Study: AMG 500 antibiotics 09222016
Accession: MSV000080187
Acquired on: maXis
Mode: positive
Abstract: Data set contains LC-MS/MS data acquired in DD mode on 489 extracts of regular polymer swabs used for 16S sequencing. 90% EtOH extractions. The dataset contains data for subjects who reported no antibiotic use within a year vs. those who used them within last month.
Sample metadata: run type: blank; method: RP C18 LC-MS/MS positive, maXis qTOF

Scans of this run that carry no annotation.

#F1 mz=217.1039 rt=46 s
217.1032=1.000
174.9699=0.068
167.0201=0.077
132.9274=0.077

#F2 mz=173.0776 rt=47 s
173.0795=1.000
167.9487=0.211
154.9709=0.117
151.9002=0.075
151.0171=0.165
150.0140=0.744
149.9425=0.165
143.9934=0.075
108.9152=0.105
102.9691=0.158
90.9012=0.098

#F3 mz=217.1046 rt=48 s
217.1053=1.000
204.0309=0.101
198.1826=0.088
190.0031=0.091
189.1652=0.104
171.9231=0.082
162.0084=0.082
155.9709=0.038
148.9891=0.053
113.9631=0.085
90.0363=0.116
84.9585=0.085

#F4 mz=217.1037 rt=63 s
217.1049=1.000
207.0452=0.114
200.0347=0.143
194.0131=0.159
193.9832=0.083
175.9746=0.124
169.9451=0.102
151.9335=0.124
147.9774=0.083
144.9953=0.114
108.9566=0.098
84.9578=0.035

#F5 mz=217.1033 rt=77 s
217.1028=1.000
197.9608=0.090
194.9429=0.092
166.9991=0.062
164.9874=0.073
153.9551=0.068
143.9927=0.073
134.8482=0.076
133.9269=0.133
125.0859=0.139
90.9484=0.092

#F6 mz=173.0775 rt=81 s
173.0812=0.603
167.9530=0.160
150.0142=1.000
149.9435=0.447
149.0167=0.095
148.9774=0.073
122.0170=0.118
90.9026=0.099
84.9616=0.233

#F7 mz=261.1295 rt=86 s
261.1268=1.000
250.7614=0.097
236.9542=0.097
232.9345=0.164
228.8772=0.179
195.0152=0.097

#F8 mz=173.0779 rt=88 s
173.0772=1.000
160.9873=0.108
155.9677=0.133
154.9623=0.165
150.9850=0.121
150.0154=0.406
149.9407=0.133
148.9774=0.086
143.0724=0.108
132.0038=0.111
131.9686=0.124
126.9697=0.127
122.0269=0.168
90.9462=0.108

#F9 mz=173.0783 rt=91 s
173.0801=1.000
165.0427=0.100
150.0124=0.322
149.9613=0.088
148.9736=0.257
142.9823=0.088
141.9816=0.149
131.9284=0.368
122.0194=0.157
90.9504=0.115
84.9618=0.195

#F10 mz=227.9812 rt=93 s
205.9849=0.126
204.9685=0.508
203.9395=0.149
186.9537=0.183
181.9515=1.000
163.9368=0.176
153.9547=0.115
146.9557=0.176
144.9687=0.149
142.9661=0.389
128.9367=0.153
125.9585=0.176
118.9427=0.168
114.9690=0.252

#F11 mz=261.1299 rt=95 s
261.1335=1.000
259.1136=0.132
258.2391=0.062
236.9061=0.126
181.0395=0.079
83.9765=0.076

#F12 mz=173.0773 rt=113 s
173.0761=1.000
167.9495=0.084
150.9740=0.110
150.0147=0.458
149.9429=0.361
148.9761=0.353
144.9817=0.115
133.9762=0.123
131.9312=0.053
128.9479=0.101
127.1101=0.172
108.9769=0.079
90.9018=0.084
84.9630=0.079

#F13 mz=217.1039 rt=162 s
217.1032=1.000
215.0878=0.087
151.9312=0.177
138.9655=0.121
137.9558=0.037
126.9719=0.084
110.9098=0.081

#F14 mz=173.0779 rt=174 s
173.0779=1.000
167.9472=0.268
150.9678=0.080
150.0143=0.256
149.9440=0.208
144.9777=0.088
131.9756=0.152
130.9631=0.136
93.9139=0.132
90.8998=0.124
89.9405=0.100

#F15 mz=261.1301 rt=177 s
261.1270=1.000
259.1630=0.066
258.7558=0.083
222.8637=0.149
214.2173=0.133
198.9455=0.187
171.1385=0.191
88.9479=0.137

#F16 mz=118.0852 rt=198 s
118.0872=1.000
117.9551=0.101
116.9743=0.139

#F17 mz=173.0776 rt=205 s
173.0793=1.000
167.9514=0.096
166.9840=0.122
158.0706=0.081
154.9637=0.107
153.9586=0.111
136.9330=0.056
132.0018=0.093
122.0178=0.152

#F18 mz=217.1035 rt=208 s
217.1017=1.000
203.1123=0.109
194.9865=0.065
187.9999=0.067
174.9089=0.091
169.9499=0.063
151.9445=0.100
134.8877=0.037

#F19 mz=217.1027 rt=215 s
217.1024=1.000
172.9495=0.113
169.9489=0.106
161.1306=0.082
156.8917=0.067
87.0429=0.055

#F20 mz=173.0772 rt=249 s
173.0788=1.000
154.0795=0.101
151.9410=0.076
150.0120=0.104
148.9478=0.055
90.9022=0.113

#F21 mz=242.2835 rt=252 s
242.2863=1.000
238.8616=0.097
218.2016=0.097
183.1729=0.146
142.9801=0.117

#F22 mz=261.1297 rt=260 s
261.1302=1.000
259.1055=0.090
250.1687=0.161
245.1476=0.102
243.8902=0.065
226.8893=0.075
189.0946=0.081
161.9069=0.087
113.0902=0.099

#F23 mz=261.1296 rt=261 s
261.1273=1.000
259.2632=0.083
249.9203=0.111
123.0622=0.111

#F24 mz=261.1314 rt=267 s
261.1309=1.000
251.9073=0.103
243.1892=0.123
237.8952=0.103
136.9256=0.052
98.9761=0.171
77.0193=0.155

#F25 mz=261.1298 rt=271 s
261.1302=1.000
259.1115=0.272
251.9096=0.128
236.9172=0.103
233.1345=0.075
185.8772=0.100

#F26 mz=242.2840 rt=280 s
242.2817=1.000
223.1641=0.061
201.1891=0.104
85.0990=0.084

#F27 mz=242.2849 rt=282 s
242.2821=1.000
205.1991=0.081
202.8990=0.063
123.1184=0.065
119.1080=0.059
83.0859=0.068

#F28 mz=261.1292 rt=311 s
261.1290=1.000
226.8830=0.143
189.1417=0.152
156.9987=0.111

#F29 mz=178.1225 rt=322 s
178.1208=1.000
142.9499=0.077
137.0889=0.110
91.0547=0.285

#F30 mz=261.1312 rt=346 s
261.1341=1.000
259.2140=0.071
259.1190=0.052
224.2058=0.189
154.9813=0.170

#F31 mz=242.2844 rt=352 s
242.2864=1.000
205.1901=0.087
186.1011=0.054
184.8955=0.058
119.0833=0.066
85.1011=0.095

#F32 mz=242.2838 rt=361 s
242.2822=1.000
93.8134=0.071
85.1020=0.179

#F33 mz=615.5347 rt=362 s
615.5309=1.000
612.3943=0.023
348.6816=0.024
333.2708=0.043
311.2981=0.024
310.3116=0.022
305.2409=0.018
247.9406=0.021
217.0880=0.025
201.1580=0.018
199.1004=0.020
124.0985=0.025
117.0904=0.020
104.9937=0.029

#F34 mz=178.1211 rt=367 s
178.1230=1.000
137.0298=0.109
91.0532=0.078

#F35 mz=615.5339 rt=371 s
615.5320=1.000
613.5900=0.018
612.5814=0.037
597.8212=0.015
575.3676=0.013
527.4632=0.014
469.3669=0.014
466.3469=0.012
400.6833=0.018
313.3120=0.013
312.3007=0.017
247.9664=0.014
241.9518=0.014
192.0271=0.017

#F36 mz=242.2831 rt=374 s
242.2856=1.000
87.0773=0.128

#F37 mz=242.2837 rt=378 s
242.2854=1.000
85.0984=0.108

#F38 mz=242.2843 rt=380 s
242.2860=1.000
240.0818=0.054
188.1562=0.047
139.1093=0.064
85.1011=0.186

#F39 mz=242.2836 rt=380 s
242.2835=1.000
205.8977=0.115

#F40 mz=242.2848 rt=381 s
242.2826=1.000
159.0912=0.082

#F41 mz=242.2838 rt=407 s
242.2816=1.000
242.0225=0.106
241.1836=0.166

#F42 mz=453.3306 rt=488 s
453.3312=1.000
413.3622=0.034
205.0424=0.076
187.0365=0.851
98.9835=0.039

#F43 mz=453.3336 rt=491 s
453.3315=1.000
451.4057=0.054
392.2967=0.052
328.3048=0.045
240.1564=0.042
205.0394=0.057
188.0376=0.112
187.0367=0.831
184.1321=0.042
163.1148=0.041
135.0798=0.063
107.9307=0.060
98.9792=0.067
87.0430=0.047

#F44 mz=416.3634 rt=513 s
416.3631=1.000
205.1215=0.059
191.1059=0.137
177.0892=0.077
152.0776=0.100
151.0752=0.967
150.0679=0.302
123.0813=0.042
122.0705=0.049
119.0812=0.039
107.0511=0.047
95.0870=0.061

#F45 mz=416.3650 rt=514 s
416.3639=1.000
205.1138=0.036
191.1070=0.212
177.0921=0.037
176.0825=0.038
164.0849=0.038
152.0784=0.093
151.0755=0.880
150.0673=0.167
135.0786=0.041
123.0796=0.067

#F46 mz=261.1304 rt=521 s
261.1300=1.000
259.1064=0.060
244.1757=0.099
151.1097=0.135
87.0427=0.102
84.0875=0.075
83.0883=0.144

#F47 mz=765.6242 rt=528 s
765.6224=1.000
763.6730=0.006
481.3430=0.007
455.3294=0.009
356.0984=0.005
312.3038=0.008
311.2956=0.016
285.2672=0.008
283.2659=0.020
228.9963=0.006
117.0899=0.009
101.0736=0.010

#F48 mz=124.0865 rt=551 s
124.0859=1.000
83.0627=0.167

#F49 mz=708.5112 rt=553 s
708.5135=0.208
665.4592=0.110
664.4626=0.346
663.4547=1.000
607.3892=0.458
552.3316=0.133
551.3334=0.198
496.2621=0.174
495.2661=0.712
440.2072=0.123
439.2043=0.440
383.1401=0.143
327.0780=0.242
251.0484=0.171

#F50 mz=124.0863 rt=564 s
124.5148=0.035
124.0853=1.000
123.0897=0.127
123.0536=0.075

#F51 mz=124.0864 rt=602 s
124.0861=1.000
83.0603=0.047

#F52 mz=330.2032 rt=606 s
330.2065=0.091
247.2433=0.054
231.1246=0.053
230.1419=0.105
214.8766=0.113
208.1257=0.183
207.1231=1.000
190.0993=0.058
166.1080=0.054
165.1132=0.517
149.0718=0.087
148.0917=0.080
124.0869=0.878
118.8905=0.058

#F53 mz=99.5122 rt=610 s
97.9530=0.096
97.0088=1.000
88.0038=0.613
87.0019=0.061

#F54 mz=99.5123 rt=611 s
98.0074=0.099
97.0088=1.000
96.0091=0.203
92.9487=0.066
90.9438=0.068
89.0025=0.063
88.0050=0.497
87.0030=0.089

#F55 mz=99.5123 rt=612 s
98.0084=0.157
97.0099=1.000
96.9699=0.063
96.0087=0.279
89.0030=0.058
88.0047=0.281
87.0053=0.467
78.9973=0.127

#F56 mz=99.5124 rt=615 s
98.0079=0.074
97.0095=0.418
96.0093=1.000
90.9487=0.057
89.0024=0.050
88.0235=0.137
88.0025=0.087
87.0042=0.609
77.9984=0.065

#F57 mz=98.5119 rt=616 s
97.0098=0.368
96.0092=1.000
95.0132=0.159
93.0059=0.069
90.9476=0.110
88.9536=0.116
87.0039=0.518

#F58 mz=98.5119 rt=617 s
97.0082=0.556
96.0100=1.000
95.0127=0.464
89.9496=0.139
88.0224=0.361
87.0040=0.821
84.0032=0.131
82.9951=0.135

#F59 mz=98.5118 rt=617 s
97.0112=0.223
96.0102=0.883
95.0121=0.248
90.9484=0.209
89.9506=0.128
88.0634=0.043
88.0232=0.195
87.0049=1.000
86.0074=0.117
77.9992=0.181

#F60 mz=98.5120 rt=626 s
96.0093=1.000
95.0117=0.077
90.9445=0.064
89.9489=0.099
87.0064=0.392
74.9534=0.061

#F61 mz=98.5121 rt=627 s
97.0099=0.073
96.0098=0.681
95.0110=0.133
90.9438=0.119
87.0047=1.000
86.0114=0.107
77.9991=0.089
74.9540=0.063

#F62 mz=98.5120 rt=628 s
96.0092=1.000
95.0117=0.162
88.0072=0.110
87.8862=0.042
87.0034=0.745
86.0058=0.164

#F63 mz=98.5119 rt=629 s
96.0553=0.085
96.0092=1.000
95.0112=0.127
87.0029=0.971

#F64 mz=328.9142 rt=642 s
292.8690=0.129
283.8858=0.178
282.8825=1.000
281.9166=0.145
281.8840=0.212
280.8874=0.200
264.8741=0.322
263.9052=0.106
226.8928=0.463
219.8703=0.097
208.8809=0.431
197.8888=0.099
180.8894=0.118
156.8659=0.198

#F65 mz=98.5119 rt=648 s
97.0074=0.094
96.0062=0.434
95.0113=0.097
90.9476=0.220
87.0042=1.000
86.0053=0.180
77.0023=0.123

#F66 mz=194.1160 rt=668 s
194.1183=1.000
184.9331=0.094
172.9776=0.106
172.2115=0.055
171.0142=0.064
169.9692=0.173
169.9342=0.097
168.9465=0.106
152.9216=0.052
144.9806=0.064
135.0441=0.292
99.9858=0.082

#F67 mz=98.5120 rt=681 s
96.0084=1.000
95.0102=0.121
87.0050=0.725
86.0066=0.152

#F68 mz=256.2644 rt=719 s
256.2681=1.000
214.2217=0.109
212.1115=0.070
167.0882=0.096
139.1447=0.131
137.1115=0.064
135.0660=0.073
111.1132=0.054
109.1018=0.089
95.0513=0.112
87.0448=0.102

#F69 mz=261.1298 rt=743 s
261.1294=1.000
236.8735=0.125
191.1442=0.094
174.0956=0.151
161.0958=0.102

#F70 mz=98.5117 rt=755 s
97.0107=0.164
96.0098=1.000
95.0101=0.283
87.0026=0.640
86.9608=0.069
77.9987=0.071

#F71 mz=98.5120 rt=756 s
97.0118=0.362
96.0098=0.399
95.0125=0.150
88.0033=0.115
87.0039=1.000
86.0045=0.058

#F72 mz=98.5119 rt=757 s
97.0102=0.283
96.0097=1.000
95.0881=0.143
95.0123=0.480
88.9476=0.093
88.0038=0.333
87.0042=0.713
86.0054=0.229

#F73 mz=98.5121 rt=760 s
97.0079=0.718
96.0091=0.702
87.0040=1.000
86.9853=0.157

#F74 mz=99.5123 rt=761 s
97.0093=0.511
96.0088=1.000
92.9464=0.049
88.0038=0.125
87.0033=0.360
86.9818=0.086

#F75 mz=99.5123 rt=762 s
98.0085=0.043
97.0553=0.085
97.0101=1.000
96.0478=0.095
96.0091=0.420
90.9484=0.052
89.9507=0.054
89.0022=0.062
88.0058=0.215
87.0041=0.592
81.0689=0.070

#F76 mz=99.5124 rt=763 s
98.0111=0.120
97.0966=0.056
97.0097=0.357
96.0089=1.000
87.0058=0.325
77.9979=0.077

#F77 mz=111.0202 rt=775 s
109.0192=0.104
106.0173=0.193
105.0142=0.091
99.9480=0.113
99.0149=0.200
98.9146=0.051
97.0284=0.060
97.0094=0.171
96.0094=1.000
90.9488=0.164
87.0048=0.755
77.9977=0.062
